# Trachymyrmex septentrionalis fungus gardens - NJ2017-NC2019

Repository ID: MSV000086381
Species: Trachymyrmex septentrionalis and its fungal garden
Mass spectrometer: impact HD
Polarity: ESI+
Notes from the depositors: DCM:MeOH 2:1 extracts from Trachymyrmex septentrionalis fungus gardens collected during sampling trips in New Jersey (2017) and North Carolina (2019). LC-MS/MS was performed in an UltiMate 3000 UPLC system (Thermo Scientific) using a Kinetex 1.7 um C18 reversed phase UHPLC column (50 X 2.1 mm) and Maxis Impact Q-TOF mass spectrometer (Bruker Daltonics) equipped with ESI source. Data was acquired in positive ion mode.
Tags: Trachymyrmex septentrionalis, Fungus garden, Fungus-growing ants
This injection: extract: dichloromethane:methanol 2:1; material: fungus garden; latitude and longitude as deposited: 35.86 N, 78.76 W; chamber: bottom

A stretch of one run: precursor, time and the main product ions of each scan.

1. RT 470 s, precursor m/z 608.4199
trace [up to 10%]: 165.070; 439.203; 496.268; 551.326; 565.379; 605.402; 605.461; 606.495
minor [10 to 30%]: 495.263
dominant [over 70%]: 608.420

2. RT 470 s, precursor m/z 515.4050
trace [up to 10%]: 257.252; 284.250; 513.500
minor [10 to 30%]: 256.250; 283.250; 484.377; 512.497; 513.421
major [30 to 70%]: 483.378
dominant [over 70%]: 515.406

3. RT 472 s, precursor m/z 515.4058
trace [up to 10%]: 512.459; 513.393; 513.420; 513.502
minor [10 to 30%]: 256.249; 283.252; 484.383; 512.503
major [30 to 70%]: 483.377
dominant [over 70%]: 515.405

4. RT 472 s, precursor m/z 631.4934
minor [10 to 30%]: 418.245; 475.310; 531.374; 587.444
major [30 to 70%]: 319.214; 586.437; 629.511
dominant [over 70%]: 474.310; 530.374; 631.492

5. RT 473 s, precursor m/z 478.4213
trace [up to 10%]: 250.165; 451.428; 475.389; 476.405
minor [10 to 30%]: 240.181; 268.178; 446.398; 460.412
major [30 to 70%]: 450.426
dominant [over 70%]: 478.421

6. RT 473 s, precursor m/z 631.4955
minor [10 to 30%]: 319.214; 418.244; 475.311; 587.444; 629.504
major [30 to 70%]: 531.381; 586.439; 631.493
dominant [over 70%]: 474.309; 530.375

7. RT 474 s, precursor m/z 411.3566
trace [up to 10%]: 95.057; 107.057; 161.111; 368.381
minor [10 to 30%]: 133.075; 157.077; 163.127; 175.091; 352.387
dominant [over 70%]: 411.357

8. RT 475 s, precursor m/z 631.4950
minor [10 to 30%]: 418.242; 531.378; 587.444; 629.486; 629.511
major [30 to 70%]: 475.314; 586.436; 631.493
dominant [over 70%]: 474.310; 530.374

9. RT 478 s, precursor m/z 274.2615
trace [up to 10%]: 106.060; 148.064; 230.235; 231.123; 257.252
minor [10 to 30%]: 88.045; 230.122; 254.237; 256.250
dominant [over 70%]: 274.262

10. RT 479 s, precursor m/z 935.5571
minor [10 to 30%]: 520.241; 606.285; 609.272; 634.279; 708.311
major [30 to 70%]: 636.285; 707.312; 933.544
dominant [over 70%]: 635.286; 935.558

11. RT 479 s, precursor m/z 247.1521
trace [up to 10%]: 83.029; 107.033; 125.064; 149.068
minor [10 to 30%]: 165.092
major [30 to 70%]: 148.065
dominant [over 70%]: 124.061

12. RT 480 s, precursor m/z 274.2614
trace [up to 10%]: 70.032; 88.046; 102.062; 212.219; 230.125; 230.234
minor [10 to 30%]: 106.059; 254.230; 256.250
dominant [over 70%]: 274.261

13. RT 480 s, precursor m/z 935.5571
minor [10 to 30%]: 505.223; 593.275; 606.283; 634.275; 767.528; 916.526
major [30 to 70%]: 636.285; 933.547; 935.558
dominant [over 70%]: 635.286

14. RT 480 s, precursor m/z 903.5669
minor [10 to 30%]: 515.242; 516.246; 593.273; 661.303; 885.552; 886.553
major [30 to 70%]: 576.266; 901.550
dominant [over 70%]: 575.263; 903.567

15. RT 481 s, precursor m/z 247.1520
trace [up to 10%]: 83.030; 125.062; 137.072; 149.064; 165.090; 189.094
minor [10 to 30%]: 107.033; 148.065
dominant [over 70%]: 124.062

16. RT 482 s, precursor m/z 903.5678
trace [up to 10%]: 661.302
minor [10 to 30%]: 515.238; 593.276; 608.261; 885.560; 886.563; 901.556
major [30 to 70%]: 576.268
dominant [over 70%]: 575.266; 903.564

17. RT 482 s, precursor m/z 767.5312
trace [up to 10%]: 237.091; 411.355; 512.288; 591.490; 719.558; 765.417
minor [10 to 30%]: 511.289; 764.610; 765.574
dominant [over 70%]: 767.531

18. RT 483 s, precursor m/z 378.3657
trace [up to 10%]: 84.051; 121.074; 154.136; 292.292
minor [10 to 30%]: 123.090; 351.373
major [30 to 70%]: 140.120; 168.117
dominant [over 70%]: 350.370; 378.365

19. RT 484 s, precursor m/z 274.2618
trace [up to 10%]: 88.047; 102.063; 106.058
minor [10 to 30%]: 254.236; 256.250
dominant [over 70%]: 274.261

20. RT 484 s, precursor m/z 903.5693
trace [up to 10%]: 593.279
minor [10 to 30%]: 515.242; 576.269; 608.260; 885.560; 886.567; 888.542; 901.556
major [30 to 70%]: 575.267
dominant [over 70%]: 903.568

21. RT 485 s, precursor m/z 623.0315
minor [10 to 30%]: 331.943; 393.967; 413.972; 415.968; 455.985; 475.992
major [30 to 70%]: 477.987; 558.015
dominant [over 70%]: 540.003; 623.032

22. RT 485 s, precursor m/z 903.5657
trace [up to 10%]: 577.242; 609.266; 885.556; 886.565
minor [10 to 30%]: 522.226; 576.269; 608.261; 901.552
major [30 to 70%]: 575.261
dominant [over 70%]: 903.570

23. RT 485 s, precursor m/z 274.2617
trace [up to 10%]: 88.045; 212.220; 230.233
minor [10 to 30%]: 106.058; 254.233; 256.248
dominant [over 70%]: 274.260

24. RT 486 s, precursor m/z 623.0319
minor [10 to 30%]: 331.944; 413.972; 415.966; 455.983; 475.991
major [30 to 70%]: 393.965; 477.986; 558.016
dominant [over 70%]: 540.004; 623.033

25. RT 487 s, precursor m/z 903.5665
trace [up to 10%]: 886.557; 888.546
minor [10 to 30%]: 522.223; 575.264; 576.263; 577.246; 608.265; 885.562; 901.553
dominant [over 70%]: 903.567

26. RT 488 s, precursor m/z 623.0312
minor [10 to 30%]: 393.963; 413.970; 415.965; 455.984; 475.987; 541.010
major [30 to 70%]: 477.987; 558.016
dominant [over 70%]: 540.005; 623.033

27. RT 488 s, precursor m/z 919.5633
minor [10 to 30%]: 590.245; 899.537; 900.547
major [30 to 70%]: 534.223; 589.244; 593.276; 594.277; 620.263
dominant [over 70%]: 917.547; 919.561

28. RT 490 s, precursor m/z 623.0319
trace [up to 10%]: 541.007
minor [10 to 30%]: 393.962; 413.971; 415.968; 455.983; 475.989
major [30 to 70%]: 477.987; 558.015
dominant [over 70%]: 540.003; 623.031

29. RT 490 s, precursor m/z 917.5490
minor [10 to 30%]: 529.222; 591.256; 900.549; 901.549
major [30 to 70%]: 534.222; 589.245; 593.274; 620.262; 899.534
dominant [over 70%]: 917.547

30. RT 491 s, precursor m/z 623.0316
minor [10 to 30%]: 351.952; 393.962; 413.969; 415.966; 455.984; 475.989; 558.015
major [30 to 70%]: 477.987
dominant [over 70%]: 540.005; 623.032

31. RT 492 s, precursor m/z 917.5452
minor [10 to 30%]: 593.274; 899.532; 900.542; 901.544
major [30 to 70%]: 534.221; 590.247; 591.262; 620.266
dominant [over 70%]: 589.244; 917.549

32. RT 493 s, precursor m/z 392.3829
trace [up to 10%]: 110.067; 123.090; 152.119; 183.139; 292.288
minor [10 to 30%]: 182.133; 365.388
dominant [over 70%]: 154.137; 364.385; 392.383

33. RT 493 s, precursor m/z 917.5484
minor [10 to 30%]: 591.252; 593.273; 620.263; 900.541
major [30 to 70%]: 529.220; 534.226; 590.249; 675.284
dominant [over 70%]: 589.246; 917.545

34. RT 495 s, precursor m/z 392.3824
trace [up to 10%]: 79.022; 84.048; 155.141; 183.136
minor [10 to 30%]: 292.289; 365.388
major [30 to 70%]: 182.134
dominant [over 70%]: 154.136; 364.387; 392.384

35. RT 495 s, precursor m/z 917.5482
minor [10 to 30%]: 529.224; 534.225; 591.260; 593.273; 605.239; 607.254
major [30 to 70%]: 590.250; 675.284; 917.545
dominant [over 70%]: 589.244

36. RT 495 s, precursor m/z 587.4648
trace [up to 10%]: 245.141; 584.460; 584.541; 585.385
minor [10 to 30%]: 332.218; 585.445; 585.487; 585.515
major [30 to 70%]: 331.215
dominant [over 70%]: 587.466

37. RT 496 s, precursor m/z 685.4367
dominant [over 70%]: 685.437

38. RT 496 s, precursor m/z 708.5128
trace [up to 10%]: 665.458
minor [10 to 30%]: 439.199; 496.267
major [30 to 70%]: 552.331; 608.393; 664.456
dominant [over 70%]: 495.263; 551.327; 607.391; 663.455

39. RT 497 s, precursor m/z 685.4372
dominant [over 70%]: 685.437

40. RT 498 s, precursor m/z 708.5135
trace [up to 10%]: 609.397
minor [10 to 30%]: 439.198; 496.266
major [30 to 70%]: 552.330; 608.393; 663.454; 664.457
dominant [over 70%]: 495.263; 551.327; 607.391

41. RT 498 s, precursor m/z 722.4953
trace [up to 10%]: 496.266; 552.330; 608.393; 664.458
minor [10 to 30%]: 495.263; 551.326; 607.391; 663.454
major [30 to 70%]: 686.441
dominant [over 70%]: 685.437

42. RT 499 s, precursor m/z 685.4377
dominant [over 70%]: 685.437

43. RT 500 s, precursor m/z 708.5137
trace [up to 10%]: 665.461
minor [10 to 30%]: 439.199; 496.267
major [30 to 70%]: 552.331; 608.395; 664.458
dominant [over 70%]: 495.263; 551.327; 607.391; 663.454

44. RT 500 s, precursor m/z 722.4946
trace [up to 10%]: 496.267; 552.330; 608.393; 664.458
minor [10 to 30%]: 495.263; 551.327; 607.391; 663.454
major [30 to 70%]: 686.441
dominant [over 70%]: 685.437

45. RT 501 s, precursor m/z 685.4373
dominant [over 70%]: 685.437

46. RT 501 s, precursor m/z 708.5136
minor [10 to 30%]: 439.199; 496.266; 665.462
major [30 to 70%]: 552.330; 608.395; 664.458
dominant [over 70%]: 495.263; 551.327; 607.391; 663.455

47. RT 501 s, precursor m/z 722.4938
trace [up to 10%]: 496.267; 552.331; 608.394; 664.458
minor [10 to 30%]: 495.263; 551.327; 607.391; 663.454
major [30 to 70%]: 686.441
dominant [over 70%]: 685.437

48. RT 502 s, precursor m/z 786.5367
trace [up to 10%]: 125.061; 496.266
minor [10 to 30%]: 495.263; 552.331; 608.394; 663.455; 664.459
major [30 to 70%]: 551.326; 607.390
dominant [over 70%]: 124.062

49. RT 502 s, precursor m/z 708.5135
minor [10 to 30%]: 439.198; 496.267; 609.396
major [30 to 70%]: 552.330; 608.394; 663.455; 664.457
dominant [over 70%]: 495.263; 551.327; 607.391

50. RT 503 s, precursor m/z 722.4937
trace [up to 10%]: 496.266; 552.330; 608.394; 664.458
minor [10 to 30%]: 495.263; 551.327; 607.391; 663.455
major [30 to 70%]: 686.440
dominant [over 70%]: 685.437

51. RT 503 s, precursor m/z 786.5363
trace [up to 10%]: 125.061; 496.266
minor [10 to 30%]: 495.263; 552.330; 608.394; 663.455; 664.459
major [30 to 70%]: 551.327; 607.391
dominant [over 70%]: 124.062

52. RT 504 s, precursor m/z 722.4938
trace [up to 10%]: 664.458
minor [10 to 30%]: 496.267; 552.331; 607.391; 608.395; 663.455
major [30 to 70%]: 495.263; 551.327; 686.441
dominant [over 70%]: 685.437

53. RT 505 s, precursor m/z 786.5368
trace [up to 10%]: 125.062; 496.267
minor [10 to 30%]: 495.263; 552.329; 607.391; 608.395; 663.454; 664.457
major [30 to 70%]: 551.326
dominant [over 70%]: 124.061

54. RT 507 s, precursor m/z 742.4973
minor [10 to 30%]: 552.331; 664.456
major [30 to 70%]: 80.018; 83.030; 495.266; 551.328; 607.392; 663.453; 686.442
dominant [over 70%]: 685.436

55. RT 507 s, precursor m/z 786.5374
trace [up to 10%]: 496.266
minor [10 to 30%]: 125.062; 552.330; 608.394; 663.456; 664.458
major [30 to 70%]: 495.263; 551.328; 607.391
dominant [over 70%]: 124.062

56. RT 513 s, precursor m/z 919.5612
minor [10 to 30%]: 563.267; 578.286; 591.260; 604.267; 622.273; 623.284; 901.555; 902.556; 903.556
dominant [over 70%]: 919.563

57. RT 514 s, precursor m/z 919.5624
minor [10 to 30%]: 535.231; 563.261; 579.289; 591.262; 902.557; 917.550
major [30 to 70%]: 578.289; 622.283; 901.550
dominant [over 70%]: 919.563

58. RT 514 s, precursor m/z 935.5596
minor [10 to 30%]: 535.264; 580.256; 638.276; 694.293
major [30 to 70%]: 503.240; 504.243; 534.260; 579.257; 693.293
dominant [over 70%]: 935.560

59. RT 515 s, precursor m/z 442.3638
trace [up to 10%]: 95.056; 177.057; 197.061; 223.080; 386.368; 414.366
minor [10 to 30%]: 439.466; 440.420
major [30 to 70%]: 176.050
dominant [over 70%]: 442.362

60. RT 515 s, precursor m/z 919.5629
minor [10 to 30%]: 506.266; 536.238; 563.263; 579.289; 591.255; 622.278; 901.552; 902.552
major [30 to 70%]: 578.287
dominant [over 70%]: 919.564

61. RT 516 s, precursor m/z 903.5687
minor [10 to 30%]: 520.244; 576.269; 606.282; 662.308; 885.557; 900.540
major [30 to 70%]: 575.265; 661.302; 901.548
dominant [over 70%]: 903.567

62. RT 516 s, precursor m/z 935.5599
minor [10 to 30%]: 534.261; 579.265; 607.261; 638.280; 693.294; 694.304; 933.579
major [30 to 70%]: 503.244; 504.246
dominant [over 70%]: 935.559

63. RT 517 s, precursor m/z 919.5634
minor [10 to 30%]: 506.268; 563.263; 579.290; 592.262; 622.281; 901.551; 902.560
major [30 to 70%]: 578.290; 591.260
dominant [over 70%]: 919.563

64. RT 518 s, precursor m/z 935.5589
minor [10 to 30%]: 534.258; 579.262; 607.257; 638.276; 694.305; 933.574
major [30 to 70%]: 503.242; 504.244; 693.293
dominant [over 70%]: 935.559

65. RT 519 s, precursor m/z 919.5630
minor [10 to 30%]: 563.263; 579.292; 592.264; 623.284; 901.554; 902.558
major [30 to 70%]: 578.290; 591.261; 622.280
dominant [over 70%]: 919.562

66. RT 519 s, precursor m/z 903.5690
minor [10 to 30%]: 519.236; 521.247; 575.267; 607.284; 661.301; 885.557; 886.562
major [30 to 70%]: 520.246; 606.283
dominant [over 70%]: 903.568

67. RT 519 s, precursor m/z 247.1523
trace [up to 10%]: 83.030; 125.064; 149.066; 165.092; 189.097
minor [10 to 30%]: 107.033; 148.064
dominant [over 70%]: 124.062

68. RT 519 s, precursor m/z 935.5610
minor [10 to 30%]: 534.255; 579.261; 607.255; 638.280; 694.297; 933.581
major [30 to 70%]: 504.246; 693.292
dominant [over 70%]: 503.240; 935.560

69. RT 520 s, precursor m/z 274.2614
trace [up to 10%]: 100.047; 106.059; 212.220; 230.125; 230.234
minor [10 to 30%]: 254.231; 256.249
dominant [over 70%]: 274.262

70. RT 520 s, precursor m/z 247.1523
trace [up to 10%]: 83.027; 107.034; 125.061; 149.069
minor [10 to 30%]: 165.092
major [30 to 70%]: 148.064
dominant [over 70%]: 124.062

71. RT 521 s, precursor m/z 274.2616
trace [up to 10%]: 102.061; 148.065; 230.125; 230.235
minor [10 to 30%]: 88.045; 106.060; 212.222; 254.230
major [30 to 70%]: 256.250
dominant [over 70%]: 274.263

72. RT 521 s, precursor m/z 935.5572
minor [10 to 30%]: 534.260; 579.256; 580.258; 607.256; 638.276; 694.298
major [30 to 70%]: 504.244; 693.293
dominant [over 70%]: 503.242; 935.555

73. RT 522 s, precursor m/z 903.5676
minor [10 to 30%]: 492.248; 519.236; 521.248; 575.263; 607.286; 885.557; 886.563
major [30 to 70%]: 520.244; 606.283
dominant [over 70%]: 903.568

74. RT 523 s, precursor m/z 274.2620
trace [up to 10%]: 88.048; 102.061; 106.058; 148.065; 212.221; 230.231; 254.233; 272.249
minor [10 to 30%]: 256.250
dominant [over 70%]: 274.261

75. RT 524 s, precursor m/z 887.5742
minor [10 to 30%]: 593.273; 608.261; 610.278; 869.561
major [30 to 70%]: 575.269; 592.264; 609.268; 885.556
dominant [over 70%]: 591.260; 887.569

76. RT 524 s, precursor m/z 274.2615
trace [up to 10%]: 88.046; 102.064; 212.219; 257.255; 272.241
minor [10 to 30%]: 106.060; 254.233; 256.252
dominant [over 70%]: 274.261

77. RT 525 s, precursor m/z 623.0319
minor [10 to 30%]: 351.952; 393.965; 413.971; 455.985; 475.989; 541.010; 558.013
major [30 to 70%]: 477.984
dominant [over 70%]: 540.003; 623.032

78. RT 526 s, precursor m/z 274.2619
trace [up to 10%]: 88.046; 100.045; 105.043; 212.219; 230.235; 257.250
minor [10 to 30%]: 106.060; 254.232; 256.248
dominant [over 70%]: 274.261

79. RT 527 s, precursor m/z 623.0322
minor [10 to 30%]: 351.950; 393.963; 415.966; 455.982; 475.994; 541.000
major [30 to 70%]: 477.985; 558.014
dominant [over 70%]: 540.006; 623.032

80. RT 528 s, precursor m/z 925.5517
minor [10 to 30%]: 542.227; 592.261; 593.269; 627.258; 628.267; 683.282; 907.542; 908.540; 922.577
dominant [over 70%]: 925.548

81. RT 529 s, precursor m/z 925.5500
minor [10 to 30%]: 542.225; 597.245; 627.261; 683.284; 907.542; 908.543; 921.568; 922.567
major [30 to 70%]: 628.265
dominant [over 70%]: 925.555

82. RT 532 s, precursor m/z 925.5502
minor [10 to 30%]: 597.245; 629.271; 684.283; 907.537; 908.553
major [30 to 70%]: 542.225; 627.260; 628.268; 683.284
dominant [over 70%]: 925.550

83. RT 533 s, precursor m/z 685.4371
trace [up to 10%]: 264.251; 300.284; 359.018; 429.091; 648.631; 667.643
minor [10 to 30%]: 282.267; 666.639; 683.558
dominant [over 70%]: 685.436

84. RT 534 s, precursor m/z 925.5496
minor [10 to 30%]: 542.229; 597.246; 627.260; 628.265; 684.290; 907.541; 908.542; 923.540
major [30 to 70%]: 683.289
dominant [over 70%]: 925.550

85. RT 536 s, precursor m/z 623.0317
trace [up to 10%]: 331.944
minor [10 to 30%]: 393.963; 413.968; 415.966; 455.980; 475.990
major [30 to 70%]: 477.984; 558.015
dominant [over 70%]: 540.004; 623.031

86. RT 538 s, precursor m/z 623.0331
trace [up to 10%]: 347.212
minor [10 to 30%]: 393.966; 413.967; 415.967; 455.982; 475.992; 477.987; 558.018
major [30 to 70%]: 540.005
dominant [over 70%]: 623.032

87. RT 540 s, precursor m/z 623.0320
trace [up to 10%]: 413.971; 541.006
minor [10 to 30%]: 331.943; 393.964; 455.986; 475.991
major [30 to 70%]: 477.985; 558.016
dominant [over 70%]: 540.004; 623.031

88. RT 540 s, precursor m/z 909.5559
minor [10 to 30%]: 516.246; 517.254; 576.267; 664.313
major [30 to 70%]: 577.271; 662.305; 663.310; 905.573; 906.581
dominant [over 70%]: 909.556

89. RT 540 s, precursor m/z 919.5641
minor [10 to 30%]: 533.252; 594.277; 607.253; 683.287; 832.560
major [30 to 70%]: 504.246; 593.275
dominant [over 70%]: 503.242; 917.548; 919.561

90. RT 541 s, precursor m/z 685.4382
trace [up to 10%]: 283.267; 300.280; 630.626; 667.647
minor [10 to 30%]: 264.254; 282.268; 648.622; 666.638; 683.572
dominant [over 70%]: 685.438

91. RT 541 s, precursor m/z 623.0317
minor [10 to 30%]: 351.949; 393.965; 415.968; 455.985; 475.988; 541.008
major [30 to 70%]: 477.986; 558.013
dominant [over 70%]: 540.006; 623.032

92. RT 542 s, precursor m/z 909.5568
minor [10 to 30%]: 517.246; 593.267; 664.310; 906.576
major [30 to 70%]: 576.266; 577.272; 662.307; 905.575
dominant [over 70%]: 663.309; 909.555

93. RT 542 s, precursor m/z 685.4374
trace [up to 10%]: 264.257; 648.629; 667.648; 668.627; 683.526
minor [10 to 30%]: 282.265; 300.277; 666.640; 683.579
dominant [over 70%]: 685.439

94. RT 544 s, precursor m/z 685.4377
trace [up to 10%]: 265.241; 459.318
minor [10 to 30%]: 264.256; 282.267; 300.280; 648.630; 666.638; 667.649; 683.570
dominant [over 70%]: 685.439

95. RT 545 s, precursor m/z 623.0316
trace [up to 10%]: 415.966
minor [10 to 30%]: 331.943; 393.963; 413.971; 455.982; 475.988; 477.984
major [30 to 70%]: 558.015
dominant [over 70%]: 540.004; 623.031

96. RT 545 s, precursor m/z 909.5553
minor [10 to 30%]: 521.245; 576.268; 577.268; 607.286; 608.294; 906.579
major [30 to 70%]: 662.306; 663.311; 905.574
dominant [over 70%]: 909.554

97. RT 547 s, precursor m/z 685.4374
trace [up to 10%]: 264.256; 283.272; 648.627; 683.567
minor [10 to 30%]: 252.254; 300.279; 666.641; 667.645
major [30 to 70%]: 282.267
dominant [over 70%]: 685.436

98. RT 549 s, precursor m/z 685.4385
trace [up to 10%]: 265.245
minor [10 to 30%]: 252.255; 264.255; 300.278; 301.285; 667.642; 683.578
major [30 to 70%]: 282.266; 666.639
dominant [over 70%]: 685.436

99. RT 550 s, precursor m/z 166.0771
trace [up to 10%]: 125.061; 131.049; 166.078
minor [10 to 30%]: 83.030; 107.033
dominant [over 70%]: 124.061

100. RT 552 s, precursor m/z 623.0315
minor [10 to 30%]: 393.965; 413.972; 415.968; 455.984; 475.988; 541.008
major [30 to 70%]: 477.987; 558.015
dominant [over 70%]: 540.004; 623.031

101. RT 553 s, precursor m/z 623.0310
minor [10 to 30%]: 331.943; 393.963; 413.972; 415.966; 455.982; 475.990; 558.013
major [30 to 70%]: 477.986
dominant [over 70%]: 540.004; 623.032

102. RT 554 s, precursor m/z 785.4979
trace [up to 10%]: 574.491; 768.480; 785.490
minor [10 to 30%]: 595.468; 611.465; 613.483; 614.483; 767.487
major [30 to 70%]: 184.054
dominant [over 70%]: 194.984

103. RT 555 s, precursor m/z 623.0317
trace [up to 10%]: 415.966
minor [10 to 30%]: 393.965; 413.970; 455.985; 475.990; 541.008
major [30 to 70%]: 477.986; 558.014
dominant [over 70%]: 540.004; 623.031

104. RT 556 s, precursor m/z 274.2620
trace [up to 10%]: 70.032; 88.046; 148.063; 212.225; 230.231; 254.232
minor [10 to 30%]: 230.125; 256.249; 272.244
dominant [over 70%]: 274.261

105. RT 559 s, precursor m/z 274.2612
trace [up to 10%]: 230.125; 230.231; 254.237; 257.258
minor [10 to 30%]: 88.045; 106.057; 256.249
dominant [over 70%]: 274.263

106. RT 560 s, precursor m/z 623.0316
minor [10 to 30%]: 331.945; 393.964; 413.971; 415.968; 455.982; 475.991; 477.986
major [30 to 70%]: 558.015
dominant [over 70%]: 540.004; 623.032

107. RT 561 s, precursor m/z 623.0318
minor [10 to 30%]: 331.946; 393.964; 413.973; 415.966; 455.984; 475.990; 558.015
major [30 to 70%]: 477.986
dominant [over 70%]: 540.004; 623.032

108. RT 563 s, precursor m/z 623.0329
minor [10 to 30%]: 331.944; 393.965; 413.970; 415.966; 455.982; 475.989
major [30 to 70%]: 477.985; 558.015
dominant [over 70%]: 540.004; 623.031

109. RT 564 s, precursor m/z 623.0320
minor [10 to 30%]: 331.943; 393.965; 413.971; 415.968; 455.983; 475.990
major [30 to 70%]: 477.986; 558.016
dominant [over 70%]: 540.004; 623.031

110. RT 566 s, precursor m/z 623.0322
trace [up to 10%]: 331.945
minor [10 to 30%]: 393.964; 413.971; 415.966; 455.983; 475.990; 558.017
major [30 to 70%]: 477.985
dominant [over 70%]: 540.005; 623.032

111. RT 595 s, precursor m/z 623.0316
minor [10 to 30%]: 331.945; 393.963; 413.971; 415.966; 455.983; 475.989
major [30 to 70%]: 477.985; 558.015
dominant [over 70%]: 540.004; 623.032

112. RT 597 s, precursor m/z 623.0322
minor [10 to 30%]: 331.945; 393.964; 413.970; 415.967; 455.984; 475.990; 558.016
major [30 to 70%]: 477.985
dominant [over 70%]: 540.004; 623.031

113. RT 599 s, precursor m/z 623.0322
minor [10 to 30%]: 331.944; 393.964; 413.971; 415.966; 455.983; 475.991
major [30 to 70%]: 477.986; 558.016
dominant [over 70%]: 540.004; 623.031

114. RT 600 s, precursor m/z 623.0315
minor [10 to 30%]: 331.944; 393.964; 413.972; 415.965; 455.982; 475.990
major [30 to 70%]: 477.986; 558.015
dominant [over 70%]: 540.004; 623.032

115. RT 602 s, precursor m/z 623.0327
minor [10 to 30%]: 331.944; 393.964; 413.972; 415.966; 455.983; 475.990
major [30 to 70%]: 477.986; 558.016
dominant [over 70%]: 540.005; 623.032
